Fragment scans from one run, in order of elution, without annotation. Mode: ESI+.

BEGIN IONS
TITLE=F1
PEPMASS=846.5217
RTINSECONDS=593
121.1030 4
146.9814 72
147.9870 3
183.0879 3
185.1135 8
226.9537 3
237.2166 3
282.2755 3
465.2469 5
573.4810 19
574.4950 8
575.4926 3
595.3451 4
595.4662 67
596.3452 3
596.4690 21
597.4819 8
664.6235 4
685.4303 9
686.4385 5
719.2935 3
719.4590 54
720.3817 4
720.4598 19
721.4222 4
721.4900 5
778.5388 100
779.3732 3
779.4548 11
779.5290 32
780.4791 6
780.5359 15
781.5642 3
842.6241 5
842.6720 5
843.6724 5
END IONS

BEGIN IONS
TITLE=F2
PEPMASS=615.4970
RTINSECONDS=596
167.1402 4
252.2629 4
276.2714 4
364.2555 4
391.2033 5
547.0028 4
582.4835 29
583.4852 16
584.5085 7
612.5107 10
613.5034 7
615.4914 100
END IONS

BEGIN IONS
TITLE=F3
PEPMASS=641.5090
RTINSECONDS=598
283.2197 7
283.2575 18
284.2649 8
309.2699 3
311.2915 20
312.3108 3
639.4920 4
639.6168 5
641.5099 100
END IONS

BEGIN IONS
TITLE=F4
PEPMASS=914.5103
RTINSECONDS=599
146.9816 50
158.9646 45
161.1333 6
164.9857 6
216.9220 4
226.9032 7
226.9491 100
227.9527 8
250.1839 5
294.9282 6
421.2277 5
573.2234 4
573.4825 26
574.4563 9
574.4931 8
575.5190 8
588.5170 6
595.2955 6
595.4666 54
596.4751 32
597.4744 5
641.5187 6
719.4632 48
719.5699 8
720.4677 25
721.4116 5
721.4840 11
776.5233 5
778.3803 6
778.5369 64
779.0054 4
779.4467 11
779.5358 43
780.5546 9
781.5366 13
846.5317 4
END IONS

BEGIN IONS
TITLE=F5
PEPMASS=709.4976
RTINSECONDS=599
184.0708 2
325.2122 2
327.2296 3
495.2399 2
551.3182 3
639.4896 3
641.5065 100
642.5126 49
643.5166 13
663.4516 2
END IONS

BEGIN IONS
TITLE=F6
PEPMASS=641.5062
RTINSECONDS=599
283.2681 16
311.2965 9
312.2605 6
312.2921 9
638.5699 4
641.5058 100
END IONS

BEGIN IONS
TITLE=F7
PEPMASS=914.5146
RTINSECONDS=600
109.1049 4
123.1146 6
146.9577 6
146.9831 90
158.9646 38
159.0213 4
164.9875 5
190.8976 4
226.9089 5
226.9515 100
294.9384 17
421.2340 4
465.2312 4
573.4802 15
595.4596 47
596.4060 4
596.4763 16
597.4781 5
615.5060 4
641.5042 5
642.5245 6
685.4359 4
719.3046 5
719.3950 18
719.4565 38
720.4362 14
720.4651 15
721.4738 13
778.3251 6
778.3748 7
778.5347 88
779.3641 6
779.4945 37
779.5390 34
780.5507 16
781.5614 7
END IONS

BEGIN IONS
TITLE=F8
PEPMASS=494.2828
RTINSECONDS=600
172.1113 4
184.0768 7
465.2089 4
492.2607 10
494.2822 100
END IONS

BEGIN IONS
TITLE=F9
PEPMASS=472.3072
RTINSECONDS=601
454.2947 6
472.3053 100
END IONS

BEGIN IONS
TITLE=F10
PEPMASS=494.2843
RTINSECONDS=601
184.0748 4
203.0966 4
244.1209 4
492.2759 14
494.2842 100
END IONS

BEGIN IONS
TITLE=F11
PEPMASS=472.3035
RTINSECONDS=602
134.9961 8
242.9095 5
397.2742 6
454.2762 11
455.2588 6
455.3065 6
472.3078 100
END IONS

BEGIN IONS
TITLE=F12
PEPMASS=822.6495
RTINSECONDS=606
146.9812 12
147.9304 1
158.9617 4
184.0725 3
226.9492 3
282.2603 2
301.1389 2
321.1300 2
421.2325 12
422.2220 2
423.2329 1
484.3146 2
494.2752 2
547.4818 3
548.4713 2
549.4681 2
569.4529 9
570.4339 2
570.4800 3
571.4714 2
573.4772 2
595.4588 2
639.4960 3
641.5269 2
693.3736 2
693.4467 8
695.4088 2
695.4449 2
719.4645 2
752.5378 7
753.5225 8
753.5989 2
754.5018 4
763.4002 2
763.4860 3
822.6441 100
END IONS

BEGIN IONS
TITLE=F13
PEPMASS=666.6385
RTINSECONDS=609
135.0076 3
226.9475 4
309.2795 2
311.2907 100
312.2091 2
312.2588 7
312.2975 22
313.2924 4
664.5550 3
666.6298 12
END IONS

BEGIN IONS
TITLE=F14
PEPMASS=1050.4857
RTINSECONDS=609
146.9846 9
148.9424 3
158.9641 3
226.9111 4
226.9522 18
294.9424 6
430.9189 5
494.2899 3
573.4305 4
573.4951 5
574.4608 3
595.4109 3
595.4539 7
596.4553 6
693.4458 5
719.4055 9
719.4529 20
720.4814 13
721.3414 3
753.5074 3
778.3741 4
778.5313 100
779.5347 30
780.4297 5
780.5291 15
781.4875 3
781.5547 6
782.3365 3
804.5452 3
805.5710 3
846.5090 6
848.6246 7
854.6342 4
854.6853 4
855.5844 3
855.6965 3
END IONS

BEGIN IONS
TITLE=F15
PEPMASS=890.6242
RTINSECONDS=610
146.9777 28
158.9494 12
216.9196 9
226.9473 17
359.1671 6
365.1448 11
494.2936 10
548.4218 7
548.4622 7
569.4313 8
570.4520 11
595.4728 9
596.4691 5
621.4667 7
641.5016 7
643.5337 7
693.4353 21
694.4519 14
746.4590 5
752.5118 20
753.5226 29
778.5510 17
779.4461 7
779.5308 9
780.5603 7
796.5397 6
804.5436 8
822.6413 100
823.5286 5
823.5923 26
823.6463 55
824.5963 11
824.6415 22
825.6312 12
846.6224 5
887.5250 5
END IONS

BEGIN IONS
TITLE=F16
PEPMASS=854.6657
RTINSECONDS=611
146.9815 9
184.0774 7
216.9206 2
317.2278 2
494.2747 3
542.4808 3
585.4824 3
596.4912 3
666.4763 6
671.4933 6
719.5665 3
725.5567 3
778.5199 3
784.3256 2
790.5280 6
795.4894 5
797.5005 2
850.6461 2
854.6695 100
END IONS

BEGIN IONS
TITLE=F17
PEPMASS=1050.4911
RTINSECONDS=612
146.9812 23
158.9645 4
164.9995 3
216.9217 3
226.9564 14
230.2466 3
294.9345 3
362.9306 6
371.1120 3
569.4119 3
573.4669 6
595.3434 5
595.3988 3
595.4694 17
595.5287 4
596.4589 10
597.4711 3
719.4708 32
720.4496 9
725.5583 4
776.5332 3
778.2767 3
778.3304 3
778.4193 7
778.5296 100
779.5370 41
780.5432 13
781.5531 5
782.5467 3
804.5488 7
805.5496 4
846.5005 6
847.5253 5
854.6584 11
855.6899 4
984.6892 3
END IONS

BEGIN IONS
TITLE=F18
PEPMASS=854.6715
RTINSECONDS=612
146.9822 4
162.9637 2
184.0761 4
296.2896 2
494.2909 2
512.3276 2
612.7477 2
668.4885 2
672.4841 2
672.5218 3
720.4741 2
778.5612 2
784.4946 3
785.4797 4
795.4368 2
795.4991 3
797.5028 2
851.6426 3
854.6650 100
END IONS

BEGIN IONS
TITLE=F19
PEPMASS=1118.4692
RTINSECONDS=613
146.9798 5
148.9839 4
158.9720 4
200.9568 4
226.9500 8
338.9271 4
573.4493 4
595.4689 7
596.4824 12
694.4733 4
719.4527 18
720.2056 4
720.4065 5
720.4664 7
725.5242 4
752.5170 7
753.5195 4
778.2828 5
778.3738 16
778.5309 100
779.4565 14
779.5416 54
780.5381 19
781.5320 8
781.5955 6
804.5226 6
804.5657 9
805.5664 6
806.5506 5
846.5201 13
847.4591 6
847.5303 8
854.6171 6
854.6857 6
855.6619 6
END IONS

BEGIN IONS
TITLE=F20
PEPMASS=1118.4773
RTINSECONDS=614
146.9790 20
226.9214 4
226.9501 12
250.1759 4
362.9378 5
420.9002 4
573.4938 5
595.4493 12
596.4842 7
630.2943 4
666.4570 4
719.3633 9
719.4725 18
720.4734 9
725.5760 4
726.5558 4
745.3608 4
753.5292 7
777.9381 4
778.3046 9
778.4525 24
778.5359 100
779.3692 4
779.5331 49
780.4169 5
780.5466 24
804.5213 9
805.4724 6
805.5679 9
846.4620 6
846.5112 13
846.5696 8
847.5223 4
854.6966 8
855.6951 5
985.7788 4
END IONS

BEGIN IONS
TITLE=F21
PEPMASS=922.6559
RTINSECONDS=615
104.1002 10
146.9800 11
158.9648 6
203.0534 6
216.9188 6
226.9509 10
470.3022 6
472.3028 8
473.2919 6
478.3239 6
494.2944 11
496.3180 8
542.4341 9
595.4652 6
633.5467 6
641.4999 6
667.5016 6
686.4135 6
731.4725 7
752.4871 7
778.5303 17
779.5002 8
779.5437 9
784.4700 9
854.6754 100
855.5500 8
855.6782 53
856.6033 11
856.6863 19
876.6392 8
END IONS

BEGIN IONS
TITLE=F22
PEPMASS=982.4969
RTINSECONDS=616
146.9515 4
146.9796 37
147.9826 3
216.8945 3
226.9477 6
243.9375 3
421.2303 5
573.4790 7
574.4981 5
595.4637 31
596.1562 3
596.4073 5
596.4805 9
717.4491 3
719.4613 41
720.4636 13
721.4705 6
776.5308 4
778.3207 5
778.5370 100
779.3931 3
779.5354 62
780.4600 3
780.5440 20
781.5279 5
781.5872 4
804.5280 4
846.5196 6
847.5186 5
848.6022 4
848.6373 4
849.6355 5
854.6270 5
854.6677 11
855.6764 6
856.6873 4
END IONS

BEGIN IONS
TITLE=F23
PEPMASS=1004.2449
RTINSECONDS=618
146.9814 17
158.9654 12
216.9252 5
218.9586 5
226.8966 4
226.9471 41
227.9622 6
284.9994 5
355.0739 6
359.0070 5
375.0762 6
421.1508 5
421.2567 5
437.1974 5
599.4964 8
620.4813 6
694.4444 5
719.4626 6
719.5080 6
720.4407 5
743.4416 5
745.4911 12
778.4615 5
778.5270 19
779.5347 12
802.5264 6
803.5073 5
803.5518 6
804.3494 6
804.5557 30
805.3041 5
805.5315 8
807.5867 5
811.4904 5
1002.6944 4
1004.2454 100
END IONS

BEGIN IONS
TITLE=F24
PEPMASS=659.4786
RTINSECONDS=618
301.2120 8
335.2354 5
358.2283 4
590.5535 8
591.3433 5
591.4202 18
591.4921 100
592.3281 4
592.4113 5
592.5037 43
593.4372 6
593.4996 9
END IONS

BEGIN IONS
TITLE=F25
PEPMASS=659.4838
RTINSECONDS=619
159.9658 6
260.1896 5
301.1952 5
375.2456 7
494.2676 6
591.3839 10
591.4910 100
592.4976 52
593.4984 12
END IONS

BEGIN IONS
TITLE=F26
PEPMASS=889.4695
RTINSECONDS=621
146.9843 10
158.9436 11
158.9640 40
226.8931 3
226.9512 100
284.9768 2
294.9362 7
421.2258 3
463.1930 2
465.2417 3
492.2616 2
547.4641 2
569.4606 3
595.4554 3
617.4999 3
618.5026 3
622.3062 2
630.2566 2
693.4412 4
719.4770 2
752.5311 10
753.4473 3
753.5484 3
804.5557 2
822.6445 6
823.6391 6
824.6448 2
886.6595 3
END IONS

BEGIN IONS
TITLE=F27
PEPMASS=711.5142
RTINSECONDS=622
327.2291 3
421.2041 3
510.2467 2
511.2770 2
643.3668 5
643.5280 100
644.4211 3
644.5280 35
645.4514 2
645.5015 6
645.5446 13
646.5422 3
END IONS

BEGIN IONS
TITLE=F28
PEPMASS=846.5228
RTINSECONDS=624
133.1075 3
146.9482 5
146.9813 72
147.9881 3
158.9633 17
164.9915 5
226.9487 13
263.2386 3
413.2063 3
440.2317 3
465.2303 3
573.3960 2
573.4834 24
574.4883 7
593.4720 2
595.3391 5
595.4669 58
596.3486 2
596.4669 26
597.4664 4
643.5228 9
644.5105 3
719.4601 58
720.2814 2
720.3347 4
720.4663 27
721.3411 2
721.4868 9
722.4780 3
778.3354 2
778.4055 8
778.5347 100
779.5372 52
780.3878 2
780.5421 16
781.5417 3
END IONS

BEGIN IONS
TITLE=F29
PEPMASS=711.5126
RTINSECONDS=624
327.2036 4
327.2327 3
328.2141 3
641.5144 3
643.3387 3
643.4306 15
643.5275 100
644.5286 52
645.4612 3
645.5211 7
END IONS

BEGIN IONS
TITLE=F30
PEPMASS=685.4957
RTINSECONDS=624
101.0733 2
167.0526 3
299.0683 2
301.2092 3
327.2214 3
328.2248 2
358.9873 2
359.0328 4
361.2839 2
429.0998 3
494.2690 3
617.3885 5
617.5081 100
618.3937 3
618.5111 32
619.4976 7
619.5311 9
620.5136 2
682.6722 2
683.4047 2
683.5676 3
683.6391 3
END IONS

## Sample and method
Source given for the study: animalia
Acquired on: maXis
Preparation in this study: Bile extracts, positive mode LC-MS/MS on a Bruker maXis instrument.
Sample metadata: material: bile; method: positive mode LC-MS/MS, maXis
Study: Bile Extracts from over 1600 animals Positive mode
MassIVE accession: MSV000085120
